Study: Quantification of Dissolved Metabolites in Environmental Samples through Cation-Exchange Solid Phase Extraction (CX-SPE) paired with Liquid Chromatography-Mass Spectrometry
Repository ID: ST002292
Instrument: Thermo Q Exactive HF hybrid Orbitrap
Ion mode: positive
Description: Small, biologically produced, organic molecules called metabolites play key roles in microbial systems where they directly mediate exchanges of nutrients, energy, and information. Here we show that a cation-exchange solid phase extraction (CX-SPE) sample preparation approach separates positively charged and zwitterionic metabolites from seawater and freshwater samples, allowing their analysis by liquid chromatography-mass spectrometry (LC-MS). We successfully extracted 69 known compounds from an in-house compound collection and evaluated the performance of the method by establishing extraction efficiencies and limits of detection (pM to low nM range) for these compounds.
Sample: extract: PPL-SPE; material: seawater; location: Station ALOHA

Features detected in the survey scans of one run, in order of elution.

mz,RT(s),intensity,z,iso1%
91.042,557,1.6e4,-,-
106.053,558,6.6e4,-,-
118.117,558,6.0e4,-,-
409.950,558,5.6e4,-,-
386.181,558,3.6e4,-,-
469.704,558,2.4e4,-,-
212.164,558,2.3e4,-,-
410.181,558,2.1e4,-,-
338.160,558,2.0e4,-,-
324.144,558,1.8e4,-,-
116.071,559,9.4e4,-,-
152.046,559,6.7e4,-,-
102.055,559,3.4e4,-,-
187.144,559,2.9e4,-,-
176.092,559,2.6e4,-,-
91.095,559,2.6e4,-,-
122.060,559,2.4e4,-,-
166.053,559,2.1e4,-,-
505.222,559,2.0e4,-,-
465.912,559,2.0e4,-,-
112.040,559,1.6e4,-,-
61.040,560,1.5e5,-,-
191.054,560,5.8e4,-,-
273.147,560,3.6e4,-,-
209.154,560,2.6e4,-,-
428.191,560,2.5e4,-,-
467.909,560,2.3e4,-,-
239.102,560,2.1e4,-,-
267.098,560,2.0e4,-,-
161.092,560,2.0e4,-,-
213.160,560,1.8e4,-,-
161.096,560,1.8e4,-,-
236.092,560,1.6e4,-,-
105.045,561,1.1e5,-,-
123.115,561,3.3e4,-,-
180.102,561,3.1e4,-,-
332.134,561,2.8e4,-,-
140.057,561,2.4e4,-,-
416.192,561,2.1e4,-,-
283.129,562,4.0e4,-,-
358.149,562,3.3e4,-,-
207.069,562,2.8e4,-,-
370.186,562,2.1e4,-,-
384.165,563,3.4e4,-,-
330.155,563,2.9e4,-,-
438.178,563,2.3e4,-,-
348.166,563,2.2e4,-,-
82.945,564,1.4e5,-,-
216.095,564,3.4e4,-,-
421.048,564,2.9e4,-,-
360.165,564,2.9e4,-,-
380.173,564,2.6e4,-,-
128.071,564,2.6e4,-,-
242.103,564,2.5e4,-,-
310.129,564,2.4e4,-,-
328.139,564,2.4e4,-,-
212.323,564,2.3e4,-,-
302.124,564,2.0e4,-,-
199.097,564,1.9e4,-,-
254.103,564,1.7e4,-,-
168.069,565,1.3e5,-,-
288.155,565,5.4e4,-,-
414.176,565,4.3e4,-,-
388.160,565,3.2e4,-,-
252.087,565,3.1e4,-,-
172.153,565,2.5e4,-,-
318.119,565,2.4e4,-,-
388.196,565,2.4e4,-,-
109.101,565,2.4e4,-,-
229.199,565,2.3e4,-,-
211.934,565,2.2e4,-,-
412.160,565,2.1e4,-,-
99.092,566,1.5e5,-,-
122.072,566,1.5e5,-,-
126.066,566,1.3e5,-,-
100.087,566,1.3e5,-,-
136.087,566,1.3e5,-,-
89.071,566,1.2e5,-,-
138.103,566,1.1e5,-,-
150.103,566,1.0e5,-,-
117.066,566,9.1e4,-,-
100.051,566,9.0e4,-,-
145.097,566,9.0e4,-,-
114.067,566,7.5e4,-,-
175.098,566,7.5e4,-,-
153.077,566,5.3e4,-,-
89.035,566,4.7e4,-,-
126.078,566,4.5e4,-,-
229.118,566,4.4e4,-,-
188.092,566,4.3e4,-,-
108.056,566,4.3e4,-,-
127.050,566,3.8e4,-,-
264.144,566,3.8e4,-,-
207.124,566,3.8e4,-,-
372.165,566,3.0e4,-,-
121.076,566,2.8e4,-,-
346.150,566,2.6e4,-,-
262.129,566,2.5e4,-,-
137.107,566,2.4e4,-,-
288.145,566,2.4e4,-,-
218.103,566,2.4e4,-,-
356.134,566,2.2e4,-,-
138.906,566,2.2e4,-,-
170.027,566,2.1e4,-,-
114.055,566,2.1e4,-,-
719.023,567,1.7e4,-,-
245.186,568,6.2e4,-,-
67.030,568,1.9e4,-,-
240.123,568,1.8e4,-,-
106.053,569,7.1e4,-,-
97.065,569,2.4e4,-,-
344.134,570,2.6e4,-,-
318.939,570,2.5e4,-,-
374.144,570,2.5e4,-,-
266.102,570,2.4e4,-,-
398.144,570,2.3e4,-,-
430.170,570,2.3e4,-,-
325.139,570,2.2e4,-,-
105.070,570,2.0e4,-,-
416.215,571,2.8e4,-,-
194.010,571,2.7e4,-,-
152.071,571,2.5e4,-,-
317.171,571,2.3e4,-,-
353.135,571,2.2e4,-,-
268.155,571,2.2e4,-,-
444.187,571,2.1e4,-,-
161.096,571,1.8e4,-,-
144.102,572,8.6e4,-,-
133.064,572,3.4e4,-,-
275.277,572,2.6e4,-,-
209.154,572,2.5e4,-,-
99.092,572,2.1e4,-,-
220.133,573,2.7e4,-,-
96.922,574,4.0e4,-,-
505.221,574,2.5e4,-,-
170.118,574,2.2e4,-,-
232.060,574,1.9e4,-,-
211.296,575,6.5e4,-,-
212.898,575,5.9e4,-,-
265.118,575,2.8e4,-,-
396.166,575,2.6e4,-,-
239.149,575,2.6e4,-,-
428.155,575,2.2e4,-,-
229.072,575,2.2e4,-,-
735.993,576,3.0e4,-,-
386.144,576,3.0e4,-,-
107.071,576,2.9e4,-,-
554.733,576,2.7e4,-,-
251.985,576,2.3e4,-,-
335.128,576,2.1e4,-,-
151.098,576,1.9e4,-,-
108.056,576,1.6e4,-,-
141.066,577,2.7e4,-,-
140.986,577,2.5e4,-,-
873.074,578,3.7e4,-,-
156.984,578,3.4e4,-,-
227.548,578,2.8e4,-,-
167.154,578,2.3e4,-,-
316.139,578,2.3e4,-,-
198.862,578,2.2e4,-,-
429.198,579,3.5e4,-,-
364.552,579,3.4e4,-,-
365.551,579,3.3e4,-,-
311.124,579,3.0e4,-,-
294.155,579,2.7e4,-,-
229.118,579,2.4e4,-,-
217.089,579,2.2e4,-,-
336.129,579,2.0e4,-,-
345.003,580,1.4e5,-,-
344.041,580,1.2e5,-,-
724.014,580,6.6e4,-,-
232.044,580,5.0e4,-,-
212.257,580,4.1e4,-,-
611.054,580,3.6e4,-,-
449.048,580,3.4e4,-,-
312.987,580,3.4e4,-,-
400.160,580,3.2e4,-,-
105.091,580,3.0e4,-,-
186.185,580,3.0e4,-,-
394.012,580,2.7e4,-,-
665.020,580,2.4e4,-,-
370.150,580,2.2e4,-,-
90.061,580,1.9e4,-,-
119.086,580,1.9e4,-,-
871.076,580,1.8e4,-,-
421.049,580,1.8e4,-,-
85.040,580,1.8e4,-,-
722.017,581,1.5e5,-,-
339.048,581,1.1e5,-,-
313.983,581,7.7e4,-,-
608.059,581,5.7e4,-,-
451.009,581,5.2e4,-,-
556.534,581,3.9e4,-,-
733.996,581,3.5e4,-,-
549.064,581,3.4e4,-,-
500.055,581,3.4e4,-,-
654.072,581,3.4e4,-,-
500.018,581,3.0e4,-,-
508.007,581,2.8e4,-,-
309.108,581,2.6e4,-,-
717.541,581,2.5e4,-,-
339.119,581,2.2e4,-,-
111.081,581,1.8e4,-,-
347.000,581,6.3e4,-,-
88.064,581,5.6e4,-,-
554.537,581,3.9e4,-,-
521.216,581,3.3e4,-,-
91.095,581,2.9e4,-,-
400.003,581,2.8e4,-,-
229.199,581,2.2e4,-,-
722.978,581,2.1e4,-,-
336.180,581,2.0e4,-,-
216.124,581,2.0e4,-,-
64.017,582,9.1e4,-,-
289.041,582,6.9e4,-,-
181.999,582,6.3e4,-,-
183.996,582,6.0e4,-,-
230.047,582,5.2e4,-,-
394.047,582,4.9e4,-,-
311.548,582,4.8e4,-,-
712.032,582,3.9e4,-,-
872.075,582,3.9e4,-,-
392.051,582,3.5e4,-,-
453.006,582,3.3e4,-,-
288.005,582,2.8e4,-,-
731.999,582,2.7e4,-,-
73.035,582,2.5e4,-,-
134.071,582,2.2e4,-,-
412.160,582,1.8e4,-,-
662.061,583,1.5e5,-,-
550.063,583,1.4e5,-,-
605.063,583,1.4e5,-,-
714.028,583,1.3e5,-,-
341.009,583,9.7e4,-,-
603.066,583,9.1e4,1,42
609.057,583,8.7e4,-,-
397.045,583,8.5e4,-,-
505.048,583,7.6e4,-,-
257.149,583,6.5e4,-,-
337.051,583,6.0e4,-,-
504.012,583,5.9e4,-,-
398.006,583,5.8e4,-,-
452.045,583,5.8e4,-,-
506.010,583,5.0e4,-,-
71.038,583,4.7e4,-,-
449.012,583,4.0e4,-,-
558.051,583,3.9e4,-,-
313.546,583,3.1e4,-,-
552.560,583,2.9e4,-,-
166.086,583,2.9e4,-,-
663.022,583,2.9e4,-,-
553.538,583,2.7e4,-,-
291.999,583,2.7e4,-,-
198.010,583,2.6e4,-,-
211.867,583,2.6e4,-,-
402.176,583,2.5e4,-,-
183.035,583,2.5e4,-,-
141.006,583,2.2e4,-,-
182.190,583,2.1e4,-,-
196.007,583,2.1e4,-,-
135.044,583,1.9e4,-,-
607.060,584,1.5e5,-,-
447.051,584,1.2e5,-,-
656.070,584,1.2e5,-,-
606.062,584,1.0e5,-,-
445.055,584,9.9e4,-,-
664.058,584,8.4e4,-,-
539.227,584,8.2e4,1,28
418.553,584,7.6e4,-,-
502.015,584,5.8e4,-,-
341.045,584,5.8e4,-,-
419.552,584,5.4e4,-,-
420.551,584,5.4e4,-,-
417.555,584,5.0e4,-,-
396.009,584,4.7e4,-,-
312.547,584,4.6e4,-,-
715.543,584,4.4e4,1,74
443.058,584,4.2e4,-,-
290.003,584,4.0e4,-,-
874.072,584,3.9e4,1,72
666.055,584,3.8e4,-,-
366.549,584,3.7e4,-,-
391.961,584,3.7e4,-,-
548.066,584,3.2e4,-,-
555.536,584,3.2e4,-,-
496.220,584,2.7e4,-,-
234.041,584,2.7e4,-,-
131.126,584,2.6e4,-,-
314.124,584,2.4e4,-,-
302.305,584,2.4e4,-,-
145.076,584,2.3e4,-,-
316.069,585,3.5e4,-,-
472.556,585,3.4e4,-,-
256.821,585,2.9e4,-,-
326.123,585,2.1e4,-,-
342.119,585,2.0e4,-,-
374.181,585,1.7e4,-,-
196.865,586,2.2e4,-,-
209.154,586,2.1e4,-,-
120.081,586,1.8e4,-,-
208.097,587,3.5e4,-,-
414.175,587,3.4e4,-,-
380.173,587,2.7e4,-,-
332.134,587,2.4e4,-,-
121.029,587,2.4e4,-,-
109.102,587,2.3e4,-,-
91.042,587,2.2e4,-,-
316.139,587,2.1e4,-,-
288.144,587,2.1e4,-,-
210.113,587,1.9e4,-,-
279.159,587,1.8e4,-,-
127.050,587,1.8e4,-,-
158.118,587,1.6e4,-,-
407.953,588,5.2e4,-,-
168.077,588,4.6e4,-,-
182.033,588,3.4e4,-,-
158.081,588,3.1e4,-,-
107.050,588,3.0e4,-,-
154.094,588,2.9e4,-,-
315.157,588,2.8e4,-,-
138.907,588,2.8e4,-,-
532.721,588,2.8e4,-,-
198.149,588,2.4e4,-,-
97.065,588,2.0e4,-,-
330.155,588,1.9e4,-,-
289.176,588,1.8e4,-,-
180.123,588,1.8e4,-,-
296.045,589,1.2e5,-,-
349.994,589,9.7e4,-,-
351.991,589,6.7e4,-,-
409.950,589,5.2e4,-,-
424.185,589,3.0e4,-,-
428.276,589,2.6e4,-,-
398.180,589,1.7e4,-,-
503.124,590,9.3e4,1,23
563.079,590,3.0e4,-,-
225.087,590,2.4e4,-,-
621.037,590,2.0e4,-,-
89.060,590,1.6e4,-,-
229.155,591,3.0e4,-,-
154.050,591,2.8e4,-,-
397.580,591,1.9e4,-,-
134.071,591,1.8e4,-,-
369.101,592,2.2e4,-,-
313.996,592,2.2e4,-,-
175.098,592,2.1e4,-,-
249.123,592,1.6e4,-,-
505.120,593,3.9e4,-,-
561.082,593,3.4e4,-,-
203.053,593,2.6e4,-,-
152.071,593,2.1e4,-,-
102.128,594,9.3e4,-,-
170.027,594,2.4e4,-,-
160.108,594,1.8e4,-,-
106.053,595,6.2e4,-,-
154.086,595,1.8e4,-,-
466.991,596,3.7e4,-,-
474.144,596,2.7e4,-,-
261.121,596,2.6e4,-,-
224.100,596,2.2e4,-,-
233.063,596,2.0e4,-,-
180.160,596,2.0e4,-,-
150.112,596,1.9e4,-,-
340.123,596,1.8e4,-,-
425.179,596,1.6e4,-,-
353.936,597,5.7e4,-,-
158.154,597,5.3e4,-,-
464.993,597,4.4e4,-,-
420.120,597,1.6e4,-,-
385.197,598,1.9e4,-,-
198.185,598,1.7e4,-,-
141.102,598,1.7e4,-,-
188.128,598,1.7e4,-,-
252.137,598,1.6e4,-,-
268.118,598,4.6e4,-,-
133.063,598,3.0e4,-,-
273.146,598,2.5e4,-,-
237.076,598,2.2e4,-,-
134.118,598,1.9e4,-,-
213.094,599,1.1e5,-,-
93.034,599,1.8e4,-,-
232.062,599,1.8e4,-,-
722.509,600,2.3e4,-,-
275.104,600,1.8e4,-,-
162.113,601,4.5e4,-,-
124.041,601,3.4e4,-,-
400.888,601,2.0e4,-,-
186.222,601,1.8e4,-,-
202.180,601,1.7e4,-,-
397.398,601,1.6e4,-,-
441.271,602,1.0e5,-,-
122.007,602,1.8e4,-,-
216.066,602,1.6e4,-,-
405.199,603,1.2e5,-,-
146.118,603,6.1e4,-,-
251.055,603,5.6e4,-,-
275.091,603,2.4e4,-,-
316.188,603,2.2e4,-,-
236.081,604,3.9e4,-,-
370.962,604,3.1e4,-,-
